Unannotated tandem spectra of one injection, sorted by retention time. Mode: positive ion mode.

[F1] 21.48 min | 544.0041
544.0043=999,
544.3392=960

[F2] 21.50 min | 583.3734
226.9518=19,
311.2924=18,
552.3572=30,
552.8568=16,
558.6788=35,
559.0164=56,
559.3469=33,
559.6837=16,
583.3741=999

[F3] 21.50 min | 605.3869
129.9875=21,
226.9522=60,
265.9617=114,
311.2953=21,
558.6813=28,
559.0136=44,
574.3690=37,
574.8702=21,
603.4042=21,
605.3868=999

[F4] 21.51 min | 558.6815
226.9518=55,
558.6802=999

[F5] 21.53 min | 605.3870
197.0805=20,
226.9520=23,
265.9634=64,
311.2932=22,
558.6801=24,
559.0156=36,
574.3696=37,
605.3871=999

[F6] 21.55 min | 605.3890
90.9765=28,
129.9870=56,
226.9514=54,
265.9623=110,
558.6788=44,
559.0125=38,
574.3684=39,
605.3868=999

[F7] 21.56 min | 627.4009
558.6818=35,
596.3815=70,
596.8855=38,
627.4009=999

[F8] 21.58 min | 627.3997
596.3817=34,
627.4011=999

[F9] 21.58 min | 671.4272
90.9763=72,
129.9877=47,
226.9510=113,
265.9634=116,
669.4116=108,
671.4280=999

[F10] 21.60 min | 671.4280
90.9768=48,
226.9515=110,
265.9636=114,
669.4149=43,
671.4276=999

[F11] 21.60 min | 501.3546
90.9767=186,
158.9641=167,
226.9517=344,
501.3549=999

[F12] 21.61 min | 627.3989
596.3842=48,
627.4002=999

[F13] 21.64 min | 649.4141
226.9508=42,
242.9268=50,
618.3917=50,
649.4136=999

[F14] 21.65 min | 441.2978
315.1562=137,
441.2980=999

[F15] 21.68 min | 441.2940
129.9870=46,
315.1562=117,
441.2965=999

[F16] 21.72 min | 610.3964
227.2017=48,
588.0311=165,
588.3652=126,
588.7005=45,
610.3969=999

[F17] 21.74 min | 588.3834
529.4570=37,
588.3821=999

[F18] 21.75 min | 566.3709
90.9760=132,
226.9512=341,
362.9252=62,
566.3704=999

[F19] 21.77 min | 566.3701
90.9768=255,
158.9640=109,
226.9513=662,
294.9385=53,
362.9269=72,
566.3702=999

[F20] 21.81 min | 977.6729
90.9764=46,
226.9516=52,
430.9132=40,
977.6735=999

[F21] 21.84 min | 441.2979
315.1584=74,
441.2978=999

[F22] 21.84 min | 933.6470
226.9519=58,
933.6462=999

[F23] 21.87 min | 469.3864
85.9977=33,
129.9881=109,
158.9641=34,
197.9750=60,
226.9518=30,
265.9619=84,
469.3863=999

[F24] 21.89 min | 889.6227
226.9526=31,
819.5103=30,
889.6226=999

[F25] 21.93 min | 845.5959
70.0652=33,
769.6098=56,
770.6131=34,
827.6515=32,
828.6513=25,
845.5945=999

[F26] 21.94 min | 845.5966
70.0650=44,
769.6083=40,
770.6085=40,
827.6497=40,
845.5942=999

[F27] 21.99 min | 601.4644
601.3912=52,
601.4642=999,
601.8931=51

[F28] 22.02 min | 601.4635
601.3914=358,
601.4649=999,
601.8928=234

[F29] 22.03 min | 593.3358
457.3627=999,
458.3662=332,
459.3688=51

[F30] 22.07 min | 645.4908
265.9625=17,
645.4901=999

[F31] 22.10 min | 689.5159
226.9509=26,
686.9562=26,
689.5159=999

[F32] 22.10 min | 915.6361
90.9763=55,
226.9522=51,
915.6375=999

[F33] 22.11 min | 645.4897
265.9619=59,
643.4329=49,
645.4904=999

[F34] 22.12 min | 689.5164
226.9524=19,
686.9537=16,
689.5169=999

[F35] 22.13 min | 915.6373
90.9766=56,
226.9508=50,
915.6363=999

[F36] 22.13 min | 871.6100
226.9514=65,
869.0832=44,
869.5842=46,
871.6089=999

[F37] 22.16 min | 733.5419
90.9764=32,
226.9509=55,
733.5431=999

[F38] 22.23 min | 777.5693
226.9514=44,
777.5685=999

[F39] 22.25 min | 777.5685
226.9508=16,
265.9614=17,
777.5687=999

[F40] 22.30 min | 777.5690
226.9517=20,
265.9612=16,
777.5687=999

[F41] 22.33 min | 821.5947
90.9762=24,
226.9517=40,
819.5051=24,
819.5933=35,
821.5953=999

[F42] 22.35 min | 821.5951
226.9525=15,
819.5097=12,
821.5947=999

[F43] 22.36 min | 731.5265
166.9747=47,
450.1878=41,
729.4717=34,
731.5261=999

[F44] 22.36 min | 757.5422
226.9513=51,
757.5422=999

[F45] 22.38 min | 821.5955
226.9511=13,
821.5943=999

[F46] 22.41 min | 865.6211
732.4423=48,
865.6226=999

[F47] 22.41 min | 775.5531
773.5537=57,
775.5526=999

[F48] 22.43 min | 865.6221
166.9755=12,
732.4451=22,
865.6212=999

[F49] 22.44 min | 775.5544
773.5547=40,
775.5533=999

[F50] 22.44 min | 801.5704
166.9754=34,
226.9519=33,
732.4419=87,
733.4476=39,
801.5692=999

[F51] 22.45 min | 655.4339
654.9294=19,
655.4320=999

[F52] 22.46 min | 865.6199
166.9751=9,
732.4464=15,
865.6199=999

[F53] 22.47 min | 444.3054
443.3333=455,
444.3050=999,
444.3373=149

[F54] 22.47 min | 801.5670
166.9737=82,
226.9500=54,
732.4420=194,
733.4436=95,
801.5681=999

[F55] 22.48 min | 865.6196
166.9745=17,
732.4443=19,
865.6199=999

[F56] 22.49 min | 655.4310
654.4288=53,
654.9319=31,
655.4317=999

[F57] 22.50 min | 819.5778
226.9523=32,
819.5785=999

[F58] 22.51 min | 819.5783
226.9509=30,
819.5797=999

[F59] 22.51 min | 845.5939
226.9503=33,
643.4283=46,
845.5919=999

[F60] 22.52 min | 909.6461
90.9767=49,
226.9502=36,
845.5977=36,
907.6479=44,
909.6471=999

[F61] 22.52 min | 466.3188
265.9614=63,
464.3054=38,
466.3178=999

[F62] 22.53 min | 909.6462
90.9765=15,
226.9516=37,
362.9270=21,
845.5986=15,
907.6467=32,
909.6470=999

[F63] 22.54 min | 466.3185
265.9612=35,
464.3070=22,
466.3180=999

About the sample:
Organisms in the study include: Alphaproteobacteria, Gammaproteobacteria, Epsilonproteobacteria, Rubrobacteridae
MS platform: maXis
Run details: method: C18 reversed phase, positive ESI, maXis QToF; material: bacterial cells; extract: acetone extract of biomass
Dataset: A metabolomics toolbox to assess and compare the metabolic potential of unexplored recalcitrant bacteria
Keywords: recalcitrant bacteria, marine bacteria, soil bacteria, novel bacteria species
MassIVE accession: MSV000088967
